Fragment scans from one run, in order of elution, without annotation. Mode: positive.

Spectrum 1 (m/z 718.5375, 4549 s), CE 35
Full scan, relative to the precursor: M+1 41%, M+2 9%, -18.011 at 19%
Dominant (above 70% of base peak): 577.5319 578.5288

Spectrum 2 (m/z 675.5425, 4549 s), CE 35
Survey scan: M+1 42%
Dominant (above 70% of base peak): 656.3572 657.6024 658.6680
Major (30-70%): 530.2838
Minor (10-30%): 425.9779 514.3357 545.2569 598.3881 640.6116 653.7375

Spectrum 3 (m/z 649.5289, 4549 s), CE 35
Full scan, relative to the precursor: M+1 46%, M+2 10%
Dominant (above 70% of base peak): 184.0789 631.4279
Minor (10-30%): 479.4636 551.6417 640.7962
Trace (below 10%): 364.8752 470.5656 524.6194 554.8616 618.5008

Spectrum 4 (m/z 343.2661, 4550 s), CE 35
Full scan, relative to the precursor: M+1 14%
Dominant (above 70% of base peak): 325.2079
Trace (below 10%): 307.1610

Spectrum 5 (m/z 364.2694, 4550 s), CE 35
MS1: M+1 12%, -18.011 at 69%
Dominant (above 70% of base peak): 346.0803
Minor (10-30%): 347.1294
Trace (below 10%): 135.0561 222.0760 279.0768 289.0832 305.2464 314.9565 328.6930 354.7193

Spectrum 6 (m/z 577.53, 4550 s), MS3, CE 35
Dominant (above 70% of base peak): 265.2597
Major (30-70%): 239.0209 321.7030
Trace (below 10%): 293.3231

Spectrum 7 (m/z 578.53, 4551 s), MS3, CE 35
Dominant (above 70% of base peak): 265.2365
Minor (10-30%): 163.1779 177.1593 191.1322 238.9713 240.3837 247.2389 347.6569 504.4077 521.5718

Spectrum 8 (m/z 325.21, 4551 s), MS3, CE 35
Dominant (above 70% of base peak): 307.2183
Major (30-70%): 247.2166
Minor (10-30%): 109.0160
Trace (below 10%): 123.0145 184.9964 187.1158 197.2303 211.2745 229.0827 289.2797

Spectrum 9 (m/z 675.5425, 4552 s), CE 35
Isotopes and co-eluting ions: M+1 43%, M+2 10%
Dominant (above 70% of base peak): 658.5397
Major (30-70%): 644.0676
Minor (10-30%): 364.3192 470.3350 505.3120 591.4963 611.0941 616.1246 643.4366 659.7927

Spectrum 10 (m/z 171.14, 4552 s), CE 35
Dominant (above 70% of base peak): 152.9905
Trace (below 10%): 135.0156

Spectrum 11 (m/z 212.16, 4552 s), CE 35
Dominant (above 70% of base peak): 195.0966
Major (30-70%): 184.1334
Minor (10-30%): 67.8949 169.8887 194.0538 204.0084
Trace (below 10%): 109.0703 138.9634 165.9854 170.9717

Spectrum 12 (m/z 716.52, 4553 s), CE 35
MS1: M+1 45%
Dominant (above 70% of base peak): 575.5124
Trace (below 10%): 425.3073 565.4649 573.8142 585.0600 642.6370 675.2850 689.5820 697.5825

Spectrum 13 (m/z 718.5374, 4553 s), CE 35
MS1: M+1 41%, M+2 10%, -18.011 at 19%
Dominant (above 70% of base peak): 578.6304
Major (30-70%): 579.6601
Minor (10-30%): 577.5347
Trace (below 10%): 673.5328

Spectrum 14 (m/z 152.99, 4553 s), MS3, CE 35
Dominant (above 70% of base peak): 135.0115
Trace (below 10%): 56.8483 81.0223 92.8649 95.0178 96.9226 107.0833 109.0257 110.9832

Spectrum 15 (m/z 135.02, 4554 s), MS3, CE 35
Dominant (above 70% of base peak): 107.0140
Major (30-70%): 92.9844
Trace (below 10%): 67.0802

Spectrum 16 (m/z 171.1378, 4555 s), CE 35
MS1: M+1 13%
Dominant (above 70% of base peak): 152.9466
Trace (below 10%): 135.0363

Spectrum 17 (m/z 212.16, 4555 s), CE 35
Dominant (above 70% of base peak): 193.8740 195.1891
Minor (10-30%): 101.9458 124.0056 153.1071 172.8293 176.1291
Trace (below 10%): 99.0882 137.8549 183.1882

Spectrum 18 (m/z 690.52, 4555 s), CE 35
Dominant (above 70% of base peak): 549.4904

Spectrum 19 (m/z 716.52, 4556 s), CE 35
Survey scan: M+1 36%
Dominant (above 70% of base peak): 575.5461
Minor (10-30%): 670.0743
Trace (below 10%): 304.0204 364.8488 470.7236 489.7018 582.7748 699.4573

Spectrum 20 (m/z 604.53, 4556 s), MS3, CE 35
Dominant (above 70% of base peak): 265.2310
Major (30-70%): 530.5067
Minor (10-30%): 248.3595 266.3606 324.4647 340.4748
Trace (below 10%): 321.4807 322.2517 511.9396 548.7228

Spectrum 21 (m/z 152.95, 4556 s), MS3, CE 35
Dominant (above 70% of base peak): 135.0640
Trace (below 10%): 71.0080 80.8994 93.0047 94.9203 97.0167 106.9217 109.0838 111.0201

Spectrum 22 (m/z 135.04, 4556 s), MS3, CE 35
Dominant (above 70% of base peak): 106.9672
Minor (10-30%): 92.6590 93.2612
Trace (below 10%): 79.0171 81.0201

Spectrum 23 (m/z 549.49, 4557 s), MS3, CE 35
Dominant (above 70% of base peak): 313.3789
Major (30-70%): 187.9064 293.4492
Minor (10-30%): 237.0608 285.2232 316.0378
Trace (below 10%): 173.2909 208.7851 219.1393

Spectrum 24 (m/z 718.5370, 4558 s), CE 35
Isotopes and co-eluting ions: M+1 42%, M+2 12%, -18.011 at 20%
Dominant (above 70% of base peak): 577.6486
Minor (10-30%): 576.9346
Trace (below 10%): 576.0430

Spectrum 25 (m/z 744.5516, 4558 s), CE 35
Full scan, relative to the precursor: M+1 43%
Dominant (above 70% of base peak): 604.6350
Minor (10-30%): 603.4738
Trace (below 10%): 695.9152 706.0586

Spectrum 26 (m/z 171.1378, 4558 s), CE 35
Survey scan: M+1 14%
Dominant (above 70% of base peak): 152.9969
Trace (below 10%): 134.9798

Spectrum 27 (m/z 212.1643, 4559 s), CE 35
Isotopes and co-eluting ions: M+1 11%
Dominant (above 70% of base peak): 195.1079
Major (30-70%): 129.0483 194.1270
Minor (10-30%): 85.9164 96.0122 166.1884 170.9529 183.0012 184.1568 192.7959

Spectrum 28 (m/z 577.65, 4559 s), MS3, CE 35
Dominant (above 70% of base peak): 265.2833
Major (30-70%): 239.2033 503.5341
Minor (10-30%): 293.3785 321.3945
Trace (below 10%): 177.1857 247.2500 463.4760 490.7161 521.4634

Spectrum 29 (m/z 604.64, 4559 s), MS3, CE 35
Dominant (above 70% of base peak): 266.4013 339.4223 340.4615
Major (30-70%): 247.4460 265.2859 321.2210
Minor (10-30%): 248.4648 417.5200 430.6915 530.6153

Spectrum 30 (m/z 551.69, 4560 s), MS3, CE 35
Dominant (above 70% of base peak): 239.1974
Major (30-70%): 210.9749 267.0439
Minor (10-30%): 247.7190

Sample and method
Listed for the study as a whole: food metagenome, blank sample
Mass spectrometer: LTQ-FT (Thermo Fisher Scientific)
Sample: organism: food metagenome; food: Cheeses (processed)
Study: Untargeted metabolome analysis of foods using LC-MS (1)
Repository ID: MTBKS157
